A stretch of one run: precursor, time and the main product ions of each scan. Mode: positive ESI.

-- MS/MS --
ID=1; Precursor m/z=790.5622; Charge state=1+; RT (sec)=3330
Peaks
* 120.9662;0.16
* 125.0002;0.02
* 146.9821;0.05
* 164.0084;0.28
* 184.0732;1.00
* 185.0770;0.19
* 186.0774;0.20
* 187.0809;0.04
* 341.3050;0.06
* 607.5031;0.02
* 627.5335;0.14
* 649.5166;0.53
* 731.5031;0.04
* 747.4892;0.07

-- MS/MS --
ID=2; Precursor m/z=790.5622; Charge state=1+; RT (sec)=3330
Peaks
* 184.1134;0.10
* 185.0548;0.02
* 186.1471;0.02
* 506.1479;0.01
* 605.5980;1.00
* 606.4657;0.01
* 607.6292;0.01
* 649.5631;0.54
* 667.7466;0.05
* 731.5472;0.18
* 747.5447;0.49
* 748.2188;0.01
* 772.6643;0.02

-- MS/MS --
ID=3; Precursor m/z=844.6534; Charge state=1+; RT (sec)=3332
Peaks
* 184.0837;0.42
* 562.2852;0.13
* 637.7047;0.15
* 659.7834;0.44
* 661.7355;0.13
* 703.3052;0.13
* 757.7911;0.16
* 784.6545;0.21
* 785.6962;1.00
* 786.4819;0.25
* 791.8914;0.11
* 800.2170;0.15
* 826.6941;0.30
* 836.3885;0.17

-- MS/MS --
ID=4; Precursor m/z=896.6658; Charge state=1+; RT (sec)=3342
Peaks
* 575.0330;0.52
* 603.9183;0.89
* 617.1914;0.34
* 652.2990;0.36
* 711.9392;0.46
* 766.3080;0.33
* 786.7042;0.38
* 794.8540;0.38
* 827.1288;0.44
* 836.4861;0.46
* 837.3914;0.38
* 838.4329;1.00
* 839.8109;0.42
* 852.8755;0.36

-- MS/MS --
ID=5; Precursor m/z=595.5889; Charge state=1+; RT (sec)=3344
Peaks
* 157.0892;0.16
* 184.2021;0.08
* 255.2403;0.15
* 268.2580;0.09
* 282.2978;0.13
* 283.1888;0.10
* 311.2692;0.12
* 312.2098;0.32
* 313.2863;0.42
* 339.4015;0.40
* 341.3844;0.18
* 560.5409;0.12
* 577.6014;1.00
* 578.6724;0.09

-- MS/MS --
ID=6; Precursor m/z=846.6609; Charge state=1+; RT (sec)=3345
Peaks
* 183.9477;1.00
* 491.3930;0.03
* 492.3322;0.03
* 583.2868;0.03
* 605.6991;0.03
* 661.7075;0.09
* 663.3694;0.27
* 679.6969;0.04
* 740.1254;0.06
* 785.6335;0.03
* 787.5704;0.36
* 788.8004;0.07
* 819.6241;0.03
* 828.6676;0.08

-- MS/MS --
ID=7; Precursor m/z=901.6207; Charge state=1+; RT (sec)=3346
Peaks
* 184.0731;0.01
* 264.2679;0.01
* 739.5693;0.13
* 740.5729;0.02
* 901.6220;1.00

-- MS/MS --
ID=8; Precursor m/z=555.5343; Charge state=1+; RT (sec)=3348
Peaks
* 280.0323;0.01
* 313.3695;0.20
* 329.2957;0.01
* 450.4105;0.02
* 499.3647;0.06
* 537.6043;1.00

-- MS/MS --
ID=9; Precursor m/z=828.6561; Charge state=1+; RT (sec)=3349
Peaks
* 183.9812;0.33
* 488.2627;0.47
* 500.1290;0.31
* 554.3217;0.35
* 602.5067;0.40
* 629.8658;0.35
* 705.6207;0.36
* 768.2407;0.43
* 769.5948;0.82
* 786.4834;0.42
* 801.4451;0.41
* 810.5767;1.00
* 811.2227;0.33
* 813.6721;0.38

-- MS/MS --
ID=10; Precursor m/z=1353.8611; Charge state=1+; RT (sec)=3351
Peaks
* 366.1942;0.45
* 646.6793;0.64
* 731.3694;0.51
* 786.9283;0.48
* 819.2898;0.52
* 850.5898;0.43
* 948.7177;0.53
* 1095.9435;0.72
* 1133.0836;0.55
* 1153.2301;0.57
* 1220.1816;0.92
* 1293.4222;0.59
* 1295.1848;0.94
* 1299.5699;1.00

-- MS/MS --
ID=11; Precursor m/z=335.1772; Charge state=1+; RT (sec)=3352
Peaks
* 159.1832;0.07
* 199.1199;0.05
* 205.2386;0.07
* 211.0351;0.04
* 213.1294;0.06
* 223.2654;0.17
* 231.1578;0.06
* 243.1196;0.21
* 253.0895;0.02
* 269.1869;0.05
* 271.2431;0.43
* 277.1997;0.11
* 279.1549;1.00
* 283.1042;0.03

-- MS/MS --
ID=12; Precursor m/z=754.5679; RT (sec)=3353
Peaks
* 472.5233;0.05
* 478.2544;0.07
* 549.6040;0.05
* 631.7469;0.20
* 667.3463;0.09
* 669.4426;0.08
* 695.5552;1.00
* 696.4097;0.14
* 697.8649;0.06
* 711.5736;0.11
* 730.3662;0.05
* 734.4143;0.07
* 743.1553;0.06
* 750.6213;0.09

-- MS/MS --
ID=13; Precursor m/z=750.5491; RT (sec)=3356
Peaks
* 184.0814;0.55
* 185.0607;0.13
* 364.2412;0.10
* 387.3588;0.12
* 390.3142;0.09
* 392.3254;0.07
* 397.1964;0.04
* 604.6837;0.09
* 625.5531;0.55
* 626.6461;1.00
* 627.5444;0.09
* 705.6252;0.08
* 706.6514;0.33
* 707.7208;0.34

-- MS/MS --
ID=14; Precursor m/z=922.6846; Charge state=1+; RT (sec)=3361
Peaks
* 229.1990;0.39
* 490.3196;0.70
* 576.6064;0.88
* 613.5374;0.53
* 630.0146;0.61
* 670.3076;0.43
* 752.2966;0.34
* 761.8386;0.38
* 786.0045;0.36
* 838.8333;0.42
* 860.0701;0.28
* 861.5928;0.77
* 863.1638;0.79
* 904.6144;1.00

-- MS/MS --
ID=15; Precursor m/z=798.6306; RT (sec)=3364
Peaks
* 183.9983;1.00
* 185.0726;0.27
* 186.0792;0.04
* 414.3047;0.02
* 591.8517;0.06
* 615.8016;0.10
* 657.4348;0.10
* 667.5190;0.02
* 675.7535;0.08
* 711.6426;0.03
* 738.5613;0.04
* 739.5906;0.81
* 755.6044;0.43
* 780.6846;0.03

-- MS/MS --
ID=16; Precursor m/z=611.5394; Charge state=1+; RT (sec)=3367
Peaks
* 255.3065;0.07
* 256.2964;0.07
* 277.2398;0.11
* 279.2452;1.00
* 283.3373;0.27
* 284.3260;0.37
* 295.2409;0.06
* 312.3210;0.05
* 313.3445;0.06
* 355.1714;0.07
* 356.1212;0.21
* 537.4379;0.07
* 555.5186;0.09
* 593.5923;0.27

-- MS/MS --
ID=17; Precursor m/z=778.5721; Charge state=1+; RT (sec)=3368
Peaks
* 387.3477;0.15
* 389.3874;0.10
* 392.2620;0.20
* 394.4138;0.22
* 573.5798;0.13
* 616.8658;0.14
* 637.5330;0.45
* 667.2933;0.14
* 668.3373;0.24
* 680.7651;0.20
* 719.7214;1.00
* 720.9880;0.10
* 735.5089;0.27
* 760.8041;0.16

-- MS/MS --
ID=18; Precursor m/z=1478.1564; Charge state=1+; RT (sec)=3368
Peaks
* 718.6157;0.91
* 719.6409;0.08
* 732.6356;0.23
* 733.6855;0.12
* 734.6407;0.06
* 744.6439;0.11
* 745.7253;0.07
* 752.7076;0.05
* 758.6410;0.14
* 759.6538;0.17
* 760.6385;1.00
* 774.7130;0.16
* 943.8348;0.09
* 1419.2178;0.07

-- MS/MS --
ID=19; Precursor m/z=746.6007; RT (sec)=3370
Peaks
* 184.0072;1.00
* 185.0241;0.24
* 186.1404;0.08
* 479.4060;0.02
* 480.5027;0.02
* 481.4945;0.01
* 482.4924;0.02
* 504.6766;0.01
* 505.4072;0.02
* 506.4017;0.03
* 603.5623;0.01
* 604.7590;0.01
* 605.6418;0.24
* 728.7574;0.01

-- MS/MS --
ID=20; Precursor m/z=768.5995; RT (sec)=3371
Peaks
* 181.9012;0.07
* 184.0469;0.96
* 482.3492;0.02
* 670.6571;0.66
* 698.0900;0.02
* 709.4402;1.00
* 710.0414;0.03
* 710.8972;0.03
* 723.8400;0.02

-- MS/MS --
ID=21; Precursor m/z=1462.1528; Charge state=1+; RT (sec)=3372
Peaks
* 718.6769;0.88
* 719.8243;0.01
* 732.6617;0.14
* 742.6515;0.01
* 744.6409;1.00
* 745.6861;0.02
* 758.6725;0.15
* 803.8177;0.01
* 868.7402;0.01
* 901.6776;0.08
* 927.7257;0.08
* 1403.1776;0.04

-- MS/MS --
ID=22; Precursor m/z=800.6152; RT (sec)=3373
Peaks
* 184.0552;1.00
* 198.2499;0.05
* 411.3766;0.06
* 522.4491;0.07
* 535.1083;0.03
* 536.6270;0.05
* 617.7325;0.04
* 637.8615;0.03
* 659.5494;0.03
* 677.6571;0.08
* 702.7844;0.03
* 741.6289;0.12
* 744.0557;0.04
* 757.5227;0.50

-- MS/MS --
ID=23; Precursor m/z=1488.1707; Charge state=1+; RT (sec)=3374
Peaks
* 504.3784;0.01
* 718.6349;0.09
* 732.7567;0.01
* 744.6362;1.00
* 745.6572;0.01
* 758.6703;0.14
* 768.6632;0.01
* 769.6973;0.01
* 770.6790;0.14
* 784.7476;0.02
* 901.7112;0.01
* 927.6791;0.08
* 1429.1893;0.04

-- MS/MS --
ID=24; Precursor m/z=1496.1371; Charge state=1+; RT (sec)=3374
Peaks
* 603.6384;0.89
* 718.6475;0.51
* 719.6877;0.64
* 720.6167;0.70
* 721.5669;0.61
* 734.7119;0.58
* 744.7064;1.00
* 752.6570;0.54
* 774.6987;0.57
* 775.6719;0.69
* 776.6974;0.51
* 1241.0199;0.63
* 1242.0886;0.59
* 1463.1874;0.36

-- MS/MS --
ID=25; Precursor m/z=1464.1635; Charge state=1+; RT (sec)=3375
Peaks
* 718.6586;0.76
* 719.6706;0.84
* 720.6660;0.38
* 732.7000;0.11
* 733.6694;0.13
* 744.6724;0.96
* 745.6693;1.00
* 746.6829;0.23
* 758.6747;0.15
* 759.6902;0.14
* 901.6968;0.06
* 902.7195;0.08
* 1404.2318;0.07
* 1405.2568;0.06

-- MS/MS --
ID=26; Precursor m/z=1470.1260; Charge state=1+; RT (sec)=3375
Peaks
* 496.4208;0.42
* 603.5487;0.41
* 718.5732;0.90
* 720.0322;0.38
* 720.6996;0.74
* 721.6796;1.00
* 732.6521;0.34
* 734.4854;0.73
* 735.6542;0.41
* 749.7201;0.93
* 751.5667;0.35
* 1110.8900;0.50
* 1214.3420;0.34
* 1215.8492;0.38

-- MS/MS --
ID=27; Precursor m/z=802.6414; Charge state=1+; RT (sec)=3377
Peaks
* 184.0521;1.00
* 330.2543;0.05
* 418.4340;0.09
* 678.5464;0.07
* 681.5291;0.08
* 732.7314;0.05
* 750.3044;0.04
* 759.7150;0.07
* 784.6490;0.19

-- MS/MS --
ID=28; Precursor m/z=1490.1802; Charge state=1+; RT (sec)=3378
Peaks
* 718.6791;0.04
* 719.6646;0.05
* 720.7318;0.05
* 744.6987;0.90
* 745.6531;1.00
* 746.6548;0.24
* 758.6664;0.13
* 759.6664;0.14
* 760.7315;0.04
* 770.6814;0.10
* 771.6316;0.07
* 927.6682;0.06
* 928.6982;0.08
* 1430.2319;0.05

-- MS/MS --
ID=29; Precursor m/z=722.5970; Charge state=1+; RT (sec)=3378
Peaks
* 104.1070;0.02
* 124.9998;0.06
* 184.0731;1.00
* 185.0768;0.24
* 186.0775;0.10

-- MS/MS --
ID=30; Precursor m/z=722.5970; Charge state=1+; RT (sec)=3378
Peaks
* 183.9984;1.00
* 185.0211;0.31
* 185.9680;0.12
* 479.3681;0.02
* 599.4452;0.01
* 679.4045;0.02
* 692.1528;0.02
* 707.2218;0.02
* 722.5939;0.13

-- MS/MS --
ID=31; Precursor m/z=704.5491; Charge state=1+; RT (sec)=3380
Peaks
* 95.0856;0.05
* 184.0729;0.85
* 185.0765;0.06
* 266.2824;0.04
* 267.2868;0.07
* 313.2726;0.06
* 314.2777;0.07
* 315.2771;0.04
* 339.2887;0.58
* 340.2923;1.00
* 341.2952;0.65
* 364.2614;0.07
* 365.2642;0.13
* 366.2666;0.07

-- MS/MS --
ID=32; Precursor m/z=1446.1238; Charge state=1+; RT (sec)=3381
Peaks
* 339.4121;0.03
* 364.4001;0.07
* 390.4633;0.02
* 603.6823;0.66
* 629.6005;0.03
* 676.6432;0.04
* 702.7600;0.14
* 719.7131;0.03
* 722.5707;0.02
* 743.6899;0.08
* 744.7485;1.00
* 770.8118;0.04
* 909.6875;0.03
* 966.8253;0.06

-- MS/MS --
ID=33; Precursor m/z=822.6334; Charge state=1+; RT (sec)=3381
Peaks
* 183.9623;1.00
* 185.0435;0.06
* 186.0833;0.03
* 508.4368;0.05
* 535.7709;0.02
* 537.7203;0.02
* 639.5112;0.20
* 640.4908;0.02
* 724.7167;0.01
* 751.9357;0.01
* 763.6240;0.60
* 767.4476;0.01
* 780.7354;0.01
* 805.0037;0.01

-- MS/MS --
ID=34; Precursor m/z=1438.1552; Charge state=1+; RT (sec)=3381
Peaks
* 693.7151;0.01
* 718.6613;0.73
* 719.6736;0.28
* 720.6788;1.00
* 721.4523;0.02
* 732.7430;0.13
* 733.6779;0.04
* 734.6752;0.11
* 803.8715;0.01
* 901.7194;0.09
* 902.7738;0.03
* 903.7300;0.04
* 1378.3419;0.01
* 1379.3080;0.05

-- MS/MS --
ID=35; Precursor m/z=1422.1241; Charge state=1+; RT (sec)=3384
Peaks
* 578.6113;0.14
* 702.6768;0.23
* 703.6329;0.17
* 704.6999;0.25
* 718.6513;0.51
* 720.6799;1.00
* 744.8742;0.19
* 745.8820;0.23
* 746.5975;0.21
* 766.5836;0.25
* 1264.3334;0.16
* 1363.3813;0.20
* 1390.6040;0.13
* 1404.0913;0.43

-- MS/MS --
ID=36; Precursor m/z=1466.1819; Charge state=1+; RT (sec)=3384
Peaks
* 719.8602;0.09
* 720.7302;1.00
* 721.6877;0.81
* 722.6722;0.12
* 734.7169;0.11
* 735.7281;0.10
* 744.6675;0.52
* 745.6873;0.62
* 746.6829;0.39
* 747.6835;0.11
* 758.6924;0.09
* 759.6932;0.12
* 928.7415;0.09
* 1406.2360;0.07

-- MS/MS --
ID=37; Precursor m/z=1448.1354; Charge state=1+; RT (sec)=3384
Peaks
* 339.3559;0.12
* 561.6539;0.10
* 603.6857;0.27
* 604.5604;0.49
* 605.6095;0.14
* 703.7925;0.09
* 730.7544;0.19
* 744.6042;0.45
* 745.7891;0.63
* 746.7395;1.00
* 769.4087;0.09
* 771.0209;0.09
* 968.9003;0.14
* 1090.9258;0.08

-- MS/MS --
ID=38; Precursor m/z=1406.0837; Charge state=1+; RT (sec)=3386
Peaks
* 339.2517;0.19
* 340.2807;0.10
* 364.3226;0.39
* 365.3087;0.21
* 463.3550;0.05
* 561.6403;0.07
* 562.6944;0.16
* 563.6448;0.08
* 702.5648;0.67
* 703.6984;1.00
* 704.6772;0.67
* 924.9075;0.14
* 925.8699;0.20
* 926.9089;0.33

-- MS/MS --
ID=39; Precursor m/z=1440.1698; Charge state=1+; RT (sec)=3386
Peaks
* 718.6310;0.07
* 719.7048;0.07
* 720.6613;1.00
* 721.6613;0.15
* 722.7017;0.04
* 732.6613;0.02
* 733.6693;0.02
* 734.7008;0.15
* 735.7939;0.02
* 805.7795;0.01
* 844.6532;0.01
* 902.8392;0.02
* 903.7152;0.09
* 1381.3088;0.04

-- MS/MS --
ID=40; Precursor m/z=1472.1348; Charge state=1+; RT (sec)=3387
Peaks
* 339.4067;0.10
* 628.8820;0.13
* 629.5743;1.00
* 702.6299;0.16
* 721.6681;0.14
* 748.7310;0.09
* 749.7891;0.15
* 750.6838;0.09
* 768.7036;0.09
* 769.9202;0.17
* 770.6156;0.94
* 992.9568;0.18
* 1111.4794;0.09
* 1113.0970;0.09

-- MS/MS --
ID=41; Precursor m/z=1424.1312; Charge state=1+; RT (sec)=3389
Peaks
* 703.6346;0.26
* 706.5347;0.54
* 718.7675;1.00
* 719.8451;0.29
* 720.6881;0.66
* 721.3752;0.13
* 745.8832;0.15
* 746.8033;0.18
* 780.9928;0.10
* 896.3738;0.08
* 902.9452;0.22
* 903.8356;0.36
* 904.8824;0.18
* 1424.1106;0.09

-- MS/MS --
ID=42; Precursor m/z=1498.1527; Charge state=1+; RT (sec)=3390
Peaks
* 720.7538;0.92
* 721.6823;0.74
* 722.6174;0.46
* 746.6260;0.38
* 747.6545;0.27
* 749.7545;0.27
* 775.7368;0.30
* 796.4598;0.29
* 1124.3601;0.58
* 1125.1868;1.00
* 1125.9108;0.55
* 1137.1765;0.75
* 1138.0276;0.88
* 1243.1028;0.36

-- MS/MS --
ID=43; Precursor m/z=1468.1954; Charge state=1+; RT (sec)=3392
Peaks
* 720.6913;0.78
* 721.6824;0.92
* 722.6728;0.30
* 734.7711;0.12
* 735.7067;0.14
* 745.9299;0.07
* 746.7090;0.77
* 747.7094;1.00
* 748.7178;0.30
* 760.7004;0.12
* 761.7385;0.15
* 904.7566;0.09
* 930.7715;0.10
* 1408.3459;0.08

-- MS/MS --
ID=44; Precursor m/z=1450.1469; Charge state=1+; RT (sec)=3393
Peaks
* 605.8364;0.15
* 706.5889;0.54
* 718.7172;0.41
* 720.7158;0.16
* 732.6798;1.00
* 744.5929;0.37
* 746.9264;0.32
* 747.8802;0.70
* 748.7792;0.27
* 758.7323;0.11
* 901.7721;0.21
* 929.6262;0.39
* 1365.6409;0.13
* 1391.3687;0.26

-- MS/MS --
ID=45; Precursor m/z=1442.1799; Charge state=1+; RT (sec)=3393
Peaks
* 720.6610;0.87
* 721.6670;1.00
* 722.6790;0.24
* 723.7579;0.02
* 734.7044;0.14
* 735.6808;0.17
* 736.7238;0.03
* 806.8147;0.01
* 903.7524;0.07
* 904.7656;0.09
* 905.7513;0.02
* 1382.2701;0.04
* 1383.2095;0.02

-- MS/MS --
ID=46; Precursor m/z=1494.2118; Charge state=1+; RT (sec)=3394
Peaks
* 720.7648;0.09
* 721.6873;0.04
* 746.0144;0.07
* 746.7051;0.81
* 747.6838;1.00
* 748.6633;0.31
* 749.6564;0.04
* 760.6333;0.14
* 761.6862;0.17
* 762.7117;0.04
* 774.6713;0.06
* 929.7421;0.06
* 930.8188;0.09
* 1434.2507;0.05

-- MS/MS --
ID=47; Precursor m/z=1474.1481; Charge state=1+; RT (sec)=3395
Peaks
* 341.1739;0.22
* 629.7506;0.22
* 630.6971;0.56
* 718.8035;0.21
* 720.6427;0.16
* 728.5859;0.19
* 746.7805;0.49
* 770.4817;0.64
* 771.4985;0.67
* 772.7678;1.00
* 1102.6504;0.26
* 1113.1219;0.45
* 1114.0221;0.35
* 1415.2825;0.23

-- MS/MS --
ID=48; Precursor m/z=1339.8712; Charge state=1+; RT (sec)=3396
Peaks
* 301.9465;0.20
* 428.0086;0.12
* 702.0907;0.33
* 773.9181;0.06
* 961.6593;0.14
* 1096.3716;0.14
* 1158.4022;0.12
* 1174.4270;0.11
* 1236.4875;0.24
* 1243.4163;1.00
* 1325.7676;0.16

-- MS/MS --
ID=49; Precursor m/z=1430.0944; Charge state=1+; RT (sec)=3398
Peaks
* 292.2543;0.02
* 339.3550;0.21
* 364.3174;0.17
* 390.3423;0.40
* 462.2155;0.04
* 561.6249;0.09
* 587.5803;0.19
* 702.5875;0.63
* 703.5620;0.03
* 710.6575;0.09
* 727.7006;0.05
* 728.6296;1.00
* 950.8723;0.52
* 1288.9314;0.02

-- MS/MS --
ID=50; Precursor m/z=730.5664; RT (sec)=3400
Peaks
* 184.0730;0.95
* 184.0987;0.02
* 293.2995;0.03
* 339.2891;0.59
* 340.2924;1.00
* 341.2953;0.56
* 390.2745;0.08
* 391.2784;0.13
* 392.2808;0.12
* 624.2607;0.02
* 650.1721;0.03
* 683.3408;0.02
* 712.5538;0.03
* 730.5711;0.05

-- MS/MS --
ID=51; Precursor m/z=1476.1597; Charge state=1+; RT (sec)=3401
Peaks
* 706.6622;0.12
* 718.7242;0.21
* 720.9866;0.09
* 730.8658;0.34
* 732.4822;1.00
* 744.8318;0.65
* 746.8113;0.12
* 756.6223;0.16
* 758.7650;0.23
* 770.6421;0.20
* 927.9619;0.12
* 1192.0446;0.10
* 1293.4127;0.19
* 1304.4753;0.10

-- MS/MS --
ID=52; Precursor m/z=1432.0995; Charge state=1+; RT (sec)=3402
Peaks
* 399.6803;0.19
* 563.7292;0.19
* 587.5886;0.22
* 607.6764;0.20
* 704.4725;1.00
* 718.6931;0.22
* 728.5793;0.52
* 747.6930;0.25
* 786.8793;0.21
* 793.4716;0.23
* 1265.1620;0.17
* 1362.0159;0.18
* 1399.4635;0.32
* 1414.6742;0.19

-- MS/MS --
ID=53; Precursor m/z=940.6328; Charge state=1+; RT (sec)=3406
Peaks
* 185.0496;0.19
* 263.2987;0.17
* 297.1854;0.31
* 380.9552;0.56
* 542.2288;0.18
* 598.9107;0.52
* 602.7219;0.33
* 676.7217;0.31
* 733.6312;0.25
* 738.4064;0.36
* 785.0557;0.19
* 808.5758;0.44
* 815.0156;1.00
* 820.6537;0.18

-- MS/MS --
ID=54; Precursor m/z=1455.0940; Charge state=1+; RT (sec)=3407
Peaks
* 184.0730;1.00
* 185.0771;0.09
* 335.1990;0.04
* 338.9211;0.05
* 436.1046;0.04
* 500.0053;0.04
* 556.8826;0.04
* 666.2457;0.03
* 1078.3398;0.04
* 1193.7424;0.05
* 1236.7517;0.04
* 1246.1401;0.05
* 1297.6207;0.15
* 1297.8883;0.14

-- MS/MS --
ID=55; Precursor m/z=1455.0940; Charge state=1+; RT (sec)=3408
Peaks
* 364.4205;0.09
* 720.6371;1.00
* 721.6227;0.33
* 722.6133;0.10
* 733.7141;0.17
* 734.7139;0.83
* 735.7118;0.31
* 747.5726;0.09
* 748.6999;0.16
* 752.5911;0.27
* 753.5911;0.21
* 917.7523;0.19
* 1395.6954;0.19
* 1396.3624;0.12

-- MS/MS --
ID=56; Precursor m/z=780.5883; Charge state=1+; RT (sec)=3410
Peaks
* 262.2394;0.01
* 356.3605;0.04
* 524.4115;0.01
* 588.6594;0.08
* 600.6009;1.00
* 601.2269;0.01
* 602.5889;0.11
* 618.6503;0.46
* 619.6954;0.02
* 639.5837;0.01
* 721.5107;0.03

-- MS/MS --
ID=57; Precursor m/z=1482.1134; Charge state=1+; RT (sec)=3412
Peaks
* 720.6702;1.00
* 721.6835;0.80
* 722.7090;0.15
* 734.5841;0.30
* 735.7537;0.26
* 746.7614;0.37
* 747.7699;0.41
* 748.6820;0.20
* 749.7526;0.11
* 760.6448;0.55
* 761.7355;0.64
* 762.7787;0.15
* 775.6738;0.13
* 943.7190;0.11

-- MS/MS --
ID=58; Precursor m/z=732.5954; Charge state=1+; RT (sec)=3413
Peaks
* 184.1190;0.04
* 393.3811;0.03
* 427.1659;0.02
* 463.2500;0.28
* 464.3653;0.16
* 465.2541;0.03
* 594.6774;0.06
* 607.7057;0.03
* 624.6952;0.01
* 634.5433;1.00
* 635.5869;0.20
* 719.2173;0.02

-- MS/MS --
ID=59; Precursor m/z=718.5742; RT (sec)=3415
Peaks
* 166.0674;0.16
* 184.0422;1.00
* 246.9496;0.07
* 361.3843;0.05
* 450.4303;0.06
* 623.1992;0.18
* 655.9661;0.06
* 669.5271;0.04

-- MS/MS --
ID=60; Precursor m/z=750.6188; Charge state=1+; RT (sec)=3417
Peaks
* 95.0856;0.03
* 109.1013;0.02
* 120.9662;0.10
* 124.9997;0.03
* 164.0083;0.13
* 184.0731;1.00
* 185.0767;0.44
* 186.0775;0.38
* 187.0810;0.08
* 305.2834;0.02
* 441.2380;0.04
* 587.5394;0.02
* 609.5219;0.03
* 707.4981;0.05

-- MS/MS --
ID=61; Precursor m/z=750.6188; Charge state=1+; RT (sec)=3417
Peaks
* 164.0870;0.02
* 184.0207;0.24
* 185.0233;0.11
* 186.0366;0.12
* 187.0908;0.02
* 412.3025;0.15
* 441.3251;0.03
* 459.3336;0.03
* 587.6548;0.04
* 609.6143;0.06
* 627.6102;0.05
* 707.5492;1.00
* 708.5930;0.12
* 732.5947;0.02

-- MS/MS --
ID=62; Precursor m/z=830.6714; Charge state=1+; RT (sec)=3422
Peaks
* 184.0679;1.00
* 383.2443;0.14
* 532.2620;0.19
* 549.5595;0.15
* 580.7191;0.23
* 594.7003;0.17
* 661.6107;0.19
* 696.3702;0.16
* 770.6045;0.14
* 771.6488;0.67
* 787.8209;0.17
* 800.4054;0.38
* 812.6927;0.16
* 814.0297;0.18

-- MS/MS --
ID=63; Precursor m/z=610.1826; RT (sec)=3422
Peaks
* 149.0450;0.09
* 167.0555;0.02
* 221.0844;0.21
* 239.0950;0.11
* 281.0512;0.10
* 285.0099;0.13
* 299.0618;0.15
* 344.9768;0.02
* 355.0701;1.00
* 371.1017;0.02
* 400.9848;0.07
* 415.0370;0.11
* 418.9954;0.04
* 489.0556;0.04

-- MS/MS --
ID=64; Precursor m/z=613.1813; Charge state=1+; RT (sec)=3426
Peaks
* 149.0446;0.37
* 221.0837;0.35
* 222.0847;0.24
* 223.0807;0.21
* 285.0093;0.30
* 286.0092;0.30
* 287.0061;0.36
* 300.0620;0.21
* 301.0583;0.18
* 355.0695;0.41
* 356.0704;0.89
* 357.0672;0.97
* 358.0677;1.00
* 403.9814;0.20

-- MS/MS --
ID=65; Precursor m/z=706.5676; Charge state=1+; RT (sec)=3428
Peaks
* 184.1505;0.23
* 379.2547;0.07
* 399.2411;0.11
* 487.1497;0.07
* 561.6343;0.68
* 574.1805;0.10
* 583.6154;1.00
* 608.6575;0.19
* 609.4598;0.15
* 646.7063;0.18
* 684.3295;0.26
* 686.0725;0.18
* 699.7136;0.08
* 702.9061;0.41

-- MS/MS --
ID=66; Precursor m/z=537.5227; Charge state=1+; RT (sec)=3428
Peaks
* 99.0962;0.11
* 127.0898;0.16
* 136.9446;0.06
* 141.1177;0.13
* 155.1873;0.22
* 165.1650;0.10
* 169.2134;0.17
* 183.2008;0.14
* 184.1114;0.06
* 225.2858;0.11
* 263.2971;0.43
* 281.2974;1.00
* 297.2754;0.48
* 519.5551;0.10

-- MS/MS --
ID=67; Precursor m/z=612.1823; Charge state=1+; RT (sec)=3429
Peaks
* 149.0447;0.25
* 221.0841;0.33
* 223.0801;0.12
* 239.0947;0.14
* 281.0504;0.12
* 285.0093;0.25
* 287.0068;0.21
* 299.0612;0.17
* 301.0589;0.13
* 355.0697;0.63
* 356.0703;0.36
* 357.0674;1.00
* 402.9820;0.14
* 417.0336;0.13

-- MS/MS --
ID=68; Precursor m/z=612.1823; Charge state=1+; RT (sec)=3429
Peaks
* 221.1622;0.04
* 222.1433;0.02
* 223.0667;0.03
* 266.9909;0.01
* 281.1267;0.04
* 283.0550;0.04
* 355.1008;0.52
* 356.1106;0.36
* 357.1016;1.00
* 371.1179;0.03
* 372.1561;0.02
* 373.1349;0.05
* 579.1791;0.08
* 595.2762;0.05

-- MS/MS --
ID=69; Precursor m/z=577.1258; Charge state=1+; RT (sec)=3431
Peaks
* 195.0919;0.08
* 221.0676;0.83
* 239.0526;0.07
* 264.2886;0.70
* 281.0795;0.42
* 282.3148;0.16
* 317.1587;0.12
* 355.1490;1.00
* 415.1209;0.26
* 489.2175;0.59
* 546.6119;0.19
* 558.7436;0.66
* 559.6749;0.33
* 575.1001;0.05

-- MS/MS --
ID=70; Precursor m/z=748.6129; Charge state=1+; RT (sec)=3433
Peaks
* 184.0154;1.00
* 185.0077;0.26
* 186.0321;0.11

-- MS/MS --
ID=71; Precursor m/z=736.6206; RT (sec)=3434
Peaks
* 139.0793;0.02
* 146.9816;0.08
* 184.0730;1.00
* 185.0766;0.26
* 186.0777;0.10
* 292.2986;0.02
* 294.3156;0.06
* 295.3174;0.07
* 296.3216;0.02
* 310.2491;0.02
* 590.5540;0.07
* 610.8786;0.02
* 612.5374;0.04
* 679.2512;0.02

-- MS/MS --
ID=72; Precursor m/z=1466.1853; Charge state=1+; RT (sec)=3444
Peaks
* 718.6389;0.04
* 719.6310;0.03
* 720.6702;0.88
* 721.7910;0.03
* 734.6786;0.15
* 744.7470;0.02
* 746.6553;1.00
* 747.7644;0.10
* 748.7369;0.04
* 760.6860;0.17
* 761.7300;0.02
* 903.7549;0.09
* 929.7480;0.09
* 1407.2239;0.10

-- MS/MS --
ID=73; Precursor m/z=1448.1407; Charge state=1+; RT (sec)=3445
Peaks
* 579.6198;0.74
* 605.6489;0.86
* 702.7363;0.24
* 720.7045;0.93
* 724.7833;0.11
* 728.6006;1.00
* 731.8373;0.13
* 746.5547;0.45
* 769.9752;0.17
* 968.9666;0.25
* 970.8810;0.18
* 1199.5768;0.22
* 1403.2001;0.12
* 1416.3375;0.13

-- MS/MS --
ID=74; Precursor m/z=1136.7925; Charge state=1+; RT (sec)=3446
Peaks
* 563.8232;0.32
* 720.5947;0.56
* 746.7454;1.00
* 748.0289;0.21
* 763.7014;0.29
* 765.7122;0.24
* 777.9266;0.65
* 855.4729;0.26
* 856.1102;0.33
* 868.2404;0.68
* 868.9091;0.42
* 964.6760;0.43
* 990.7415;0.47
* 1118.4948;0.21

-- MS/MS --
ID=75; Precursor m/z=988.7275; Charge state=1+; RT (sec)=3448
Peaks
* 330.1182;0.21
* 390.0804;0.36
* 426.0744;1.00
* 451.0583;0.24
* 464.5255;0.59
* 609.3715;0.27
* 646.5457;0.28
* 703.8873;0.22
* 804.8977;0.24
* 805.8693;0.22
* 908.9083;0.37
* 931.6880;0.61
* 956.8162;0.37
* 971.3167;0.30

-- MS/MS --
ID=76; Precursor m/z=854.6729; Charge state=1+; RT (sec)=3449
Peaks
* 377.1190;0.29
* 488.5829;0.18
* 503.5430;0.17
* 573.5129;0.20
* 669.3094;0.19
* 671.4574;0.14
* 713.7136;0.17
* 758.2090;0.28
* 780.8577;0.51
* 795.7515;1.00
* 812.5536;0.16
* 822.1068;0.29
* 836.8759;0.31
* 845.3665;0.27

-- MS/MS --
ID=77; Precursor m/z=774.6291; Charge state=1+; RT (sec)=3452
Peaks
* 184.0042;1.00
* 184.9911;0.25
* 186.0292;0.11
* 414.2709;0.01
* 510.6992;0.01
* 633.6916;0.02
* 651.7632;0.03
* 731.4949;0.18

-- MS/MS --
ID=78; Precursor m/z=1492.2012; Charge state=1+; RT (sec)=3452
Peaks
* 720.7208;0.10
* 721.7397;0.01
* 734.6685;0.01
* 744.6317;0.04
* 745.7426;0.05
* 746.6375;1.00
* 747.7311;0.08
* 748.6210;0.01
* 760.1008;0.01
* 760.7367;0.15
* 770.5282;0.02
* 772.6390;0.10
* 929.7233;0.11
* 1433.1810;0.04

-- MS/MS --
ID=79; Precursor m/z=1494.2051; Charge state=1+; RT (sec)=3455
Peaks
* 720.7951;0.07
* 721.7184;0.09
* 746.7291;0.90
* 747.6995;1.00
* 748.6971;0.23
* 760.7073;0.16
* 761.7288;0.17
* 762.7854;0.03
* 772.6946;0.07
* 773.7128;0.11
* 774.7037;0.03
* 929.7395;0.07
* 930.7668;0.10
* 1434.4442;0.05

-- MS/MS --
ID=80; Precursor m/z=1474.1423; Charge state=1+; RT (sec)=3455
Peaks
* 337.3619;0.04
* 390.2832;0.05
* 392.4166;0.05
* 587.6495;0.16
* 605.6391;1.00
* 719.7018;0.03
* 728.6094;0.69
* 746.5673;0.88
* 758.5725;0.04
* 968.9050;0.08
* 994.9222;0.09
* 997.2037;0.19
* 1185.0417;0.06
* 1333.3580;0.05

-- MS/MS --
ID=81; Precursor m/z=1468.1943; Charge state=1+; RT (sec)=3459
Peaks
* 720.6713;0.94
* 721.6306;0.79
* 722.5992;0.12
* 734.6948;0.13
* 735.8024;0.13
* 746.6718;0.87
* 747.6400;1.00
* 748.6688;0.23
* 760.7503;0.08
* 761.6689;0.10
* 903.8065;0.06
* 904.7395;0.14
* 930.7980;0.08
* 1408.2100;0.11

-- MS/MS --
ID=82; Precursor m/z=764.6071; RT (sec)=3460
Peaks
* 184.0736;0.21
* 185.0234;0.08
* 185.9910;0.03
* 245.2844;0.02
* 262.1648;0.48
* 264.2830;0.08
* 280.3054;0.02
* 468.2386;0.01
* 561.5297;0.02
* 584.6061;1.00
* 586.6708;0.13
* 602.7455;0.38
* 666.5924;0.10
* 747.1896;0.01

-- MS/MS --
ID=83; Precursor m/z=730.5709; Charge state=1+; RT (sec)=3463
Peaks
* 184.0564;0.08
* 416.8301;0.08
* 463.2984;0.38
* 585.7313;0.12
* 611.7312;0.30
* 633.6948;1.00

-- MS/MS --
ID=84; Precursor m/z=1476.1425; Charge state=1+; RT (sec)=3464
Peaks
* 392.3952;0.15
* 589.7397;0.33
* 605.6329;1.00
* 606.6607;0.94
* 607.7145;0.68
* 728.6969;0.28
* 729.7200;0.53
* 730.6138;0.69
* 746.6665;0.62
* 747.7047;0.61
* 748.7549;0.31
* 772.8095;0.21
* 996.3063;0.09
* 997.1410;0.13

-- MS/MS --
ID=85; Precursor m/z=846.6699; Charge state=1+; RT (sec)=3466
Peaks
* 184.0297;0.27
* 309.9944;0.04
* 464.3308;0.25
* 465.2752;0.10
* 490.4403;0.04
* 532.4253;0.06
* 552.4623;0.04
* 663.6842;0.12
* 705.6731;0.50
* 786.6022;0.15
* 787.6560;1.00
* 788.7260;0.04
* 803.8136;0.08
* 828.8796;0.05

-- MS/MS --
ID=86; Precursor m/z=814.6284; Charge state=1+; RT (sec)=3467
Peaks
* 184.0533;1.00
* 185.1213;0.06
* 426.1779;0.03
* 532.4999;0.04
* 546.2132;0.03
* 550.4651;0.04
* 589.5297;0.03
* 628.6845;0.04
* 629.6842;0.03
* 634.8707;0.04
* 732.6057;0.04
* 755.6241;0.04
* 785.1456;0.04
* 786.8737;0.04

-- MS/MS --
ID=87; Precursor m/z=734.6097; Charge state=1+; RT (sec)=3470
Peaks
* 184.0145;1.00
* 295.3401;0.03
* 405.2916;0.07
* 482.2678;0.06
* 584.7920;0.03
* 589.7692;0.21
* 610.8042;0.06
* 611.5804;0.09
* 636.6600;0.07
* 716.8754;0.04

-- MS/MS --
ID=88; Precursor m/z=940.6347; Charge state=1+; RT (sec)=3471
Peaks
* 344.3395;0.23
* 432.3103;0.20
* 448.1787;0.17
* 598.8489;0.32
* 600.8525;0.18
* 616.7527;1.00
* 658.6422;0.25
* 799.2007;0.52
* 837.4528;0.22
* 879.8992;0.20
* 906.2590;0.27
* 908.7963;0.18
* 922.8962;0.51
* 938.6465;0.21

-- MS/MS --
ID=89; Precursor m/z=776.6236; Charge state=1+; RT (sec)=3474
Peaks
* 120.9660;0.05
* 125.0000;0.02
* 135.1159;0.01
* 164.0080;0.05
* 184.0729;1.00
* 185.0766;0.28
* 186.0774;0.24
* 187.0809;0.04
* 385.2747;0.02
* 613.5573;0.02
* 635.5391;0.03
* 733.5121;0.05

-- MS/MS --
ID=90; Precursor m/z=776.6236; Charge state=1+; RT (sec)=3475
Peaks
* 184.0212;0.44
* 185.1007;0.19
* 186.1371;0.07
* 385.2274;0.10
* 390.3428;0.05
* 392.3793;0.44
* 414.3286;0.05
* 591.5740;0.46
* 613.6694;0.04
* 635.6005;0.29
* 653.6158;0.09
* 732.6886;0.03
* 733.6387;1.00
* 758.7654;0.16

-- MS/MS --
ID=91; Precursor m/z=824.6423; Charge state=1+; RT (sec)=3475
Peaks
* 183.9674;1.00
* 185.0063;0.20
* 185.9957;0.08
* 486.3108;0.05
* 497.7341;0.07
* 512.4819;0.04
* 540.2620;0.10
* 641.4323;0.10
* 726.6927;0.03
* 742.5015;0.04
* 765.6420;0.26
* 766.4723;0.03
* 806.7661;0.05
* 807.7969;0.07

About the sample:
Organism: Homo sapiens
Mass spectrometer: LTQ Orbitrap Velos
Run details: method: lipidomics LC-MS/MS, positive mode, C18 column, LTQ Orbitrap Velos; strain: Calu-3; material: cultured lung cells, lipid extract; extract: MPLEx chloroform/methanol, organic phase (lipids); time: 48 h; treatment: pandemic H1N1 influenza virus (Cal04)
Project: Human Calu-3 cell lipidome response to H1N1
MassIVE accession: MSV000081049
